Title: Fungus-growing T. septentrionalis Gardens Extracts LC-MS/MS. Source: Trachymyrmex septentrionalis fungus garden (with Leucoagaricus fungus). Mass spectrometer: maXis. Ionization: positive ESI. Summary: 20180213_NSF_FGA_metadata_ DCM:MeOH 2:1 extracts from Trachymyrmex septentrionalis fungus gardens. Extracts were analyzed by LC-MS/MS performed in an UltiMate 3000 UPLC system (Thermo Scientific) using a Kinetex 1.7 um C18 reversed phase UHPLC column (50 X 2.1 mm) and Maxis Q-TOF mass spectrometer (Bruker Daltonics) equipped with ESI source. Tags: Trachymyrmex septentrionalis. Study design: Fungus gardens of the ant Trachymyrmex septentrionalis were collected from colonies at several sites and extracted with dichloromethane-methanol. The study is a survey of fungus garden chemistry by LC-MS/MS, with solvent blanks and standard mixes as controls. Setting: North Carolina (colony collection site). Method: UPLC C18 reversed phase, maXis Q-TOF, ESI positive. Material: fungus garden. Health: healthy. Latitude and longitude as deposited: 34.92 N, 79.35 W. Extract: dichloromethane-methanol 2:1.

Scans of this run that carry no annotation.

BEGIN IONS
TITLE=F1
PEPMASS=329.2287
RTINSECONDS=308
98.9798 15
124.9902 9
137.1356 8
158.0822 14
177.1570 12
187.0548 9
189.0056 8
191.1075 10
192.9345 8
205.0508 10
209.1322 12
231.0111 12
232.0658 17
239.1474 10
283.0362 16
283.2083 14
284.1594 10
329.2315 100
END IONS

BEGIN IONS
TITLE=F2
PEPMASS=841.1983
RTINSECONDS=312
97.1023 18
120.0559 13
147.0422 100
147.0864 13
149.0943 15
195.1017 15
217.0905 13
219.2178 12
232.0179 15
237.1695 15
305.2068 25
309.0848 15
427.2678 12
453.3593 13
485.2403 14
650.9228 16
704.3508 12
839.4763 12
END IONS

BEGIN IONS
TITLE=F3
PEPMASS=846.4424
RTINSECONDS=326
119.0589 9
119.0845 100
120.0867 11
135.0793 49
147.0458 32
161.0980 11
184.0663 9
281.1365 16
293.1646 8
361.1491 8
415.2083 54
416.2192 15
423.2790 8
437.1907 79
506.2448 9
550.2993 10
622.0135 12
699.1177 12
END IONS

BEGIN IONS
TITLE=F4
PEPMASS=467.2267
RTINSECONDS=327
109.1013 14
112.0298 8
135.0838 19
167.1121 8
203.1045 8
214.1655 10
229.0475 11
245.1540 9
311.1407 13
339.2306 10
379.7534 11
400.0958 8
433.2608 9
451.2660 8
451.2997 8
453.1505 8
464.2644 8
467.2245 100
END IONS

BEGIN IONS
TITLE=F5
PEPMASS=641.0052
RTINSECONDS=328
143.0872 14
159.1156 13
165.0563 16
169.1013 17
193.1630 17
211.1517 19
219.1122 16
233.1125 14
235.1505 14
317.1725 14
319.1085 13
461.2971 15
501.3908 15
593.8514 13
601.4940 16
602.0250 100
602.0755 15
639.3931 14
END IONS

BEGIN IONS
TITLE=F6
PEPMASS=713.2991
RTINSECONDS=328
165.0878 20
177.0807 13
181.0929 14
184.0873 24
191.1147 14
197.1297 14
211.1415 13
225.1250 18
271.1685 28
473.2113 33
533.2357 35
534.2356 21
593.2450 17
593.2774 22
594.2568 37
653.2728 69
654.2839 24
713.2933 100
END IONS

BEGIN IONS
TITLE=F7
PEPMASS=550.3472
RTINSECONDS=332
104.1006 13
112.1070 19
151.1080 16
161.1321 16
165.0739 13
167.9965 13
184.0735 100
185.0797 23
199.1124 19
209.0747 13
303.0521 14
310.1887 14
375.1861 13
393.1923 15
397.1880 24
459.2346 18
471.1714 18
493.9948 14
END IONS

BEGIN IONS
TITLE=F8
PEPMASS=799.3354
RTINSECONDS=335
119.0874 14
159.1149 22
171.1185 12
184.0767 12
237.1605 24
296.1949 12
329.1433 14
360.2336 12
403.2510 14
431.7055 13
455.2404 14
499.2301 13
558.8204 18
679.3110 17
680.3166 24
739.3159 56
740.3253 23
799.3435 100
END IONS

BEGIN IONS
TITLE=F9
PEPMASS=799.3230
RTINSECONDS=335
121.1016 23
168.0870 19
185.0776 22
206.9957 18
237.1680 35
251.1389 21
297.1842 38
337.1089 37
389.1933 27
421.2188 18
437.2816 20
489.1913 21
574.2025 21
651.0227 25
679.3058 36
713.9221 22
739.3246 100
740.3155 45
END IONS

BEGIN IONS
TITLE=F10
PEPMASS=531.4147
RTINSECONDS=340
109.0983 17
111.0781 18
114.0545 17
119.0872 21
129.0697 20
133.1022 19
143.0897 18
164.1512 17
167.0818 21
175.1523 27
215.1784 18
236.1624 18
375.1967 18
381.3201 21
382.2745 19
428.3842 18
456.3830 28
531.4134 100
END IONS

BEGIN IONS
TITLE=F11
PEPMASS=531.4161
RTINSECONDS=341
103.0484 21
110.1084 21
123.1184 21
131.0808 39
139.1111 16
141.0885 34
146.0910 15
149.1014 20
194.0934 17
201.1634 22
203.1837 20
217.1703 18
225.1665 16
248.2063 17
307.2331 16
317.1676 19
335.1765 15
531.4223 100
END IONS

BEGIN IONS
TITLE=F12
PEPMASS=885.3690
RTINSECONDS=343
136.0822 13
145.1024 18
176.1490 10
177.0806 11
261.1436 12
263.1818 11
333.1729 24
381.2638 18
429.0879 11
449.2021 11
472.2841 11
508.0630 10
525.2350 11
585.2672 13
598.1041 10
644.0205 14
825.3544 24
885.3716 100
END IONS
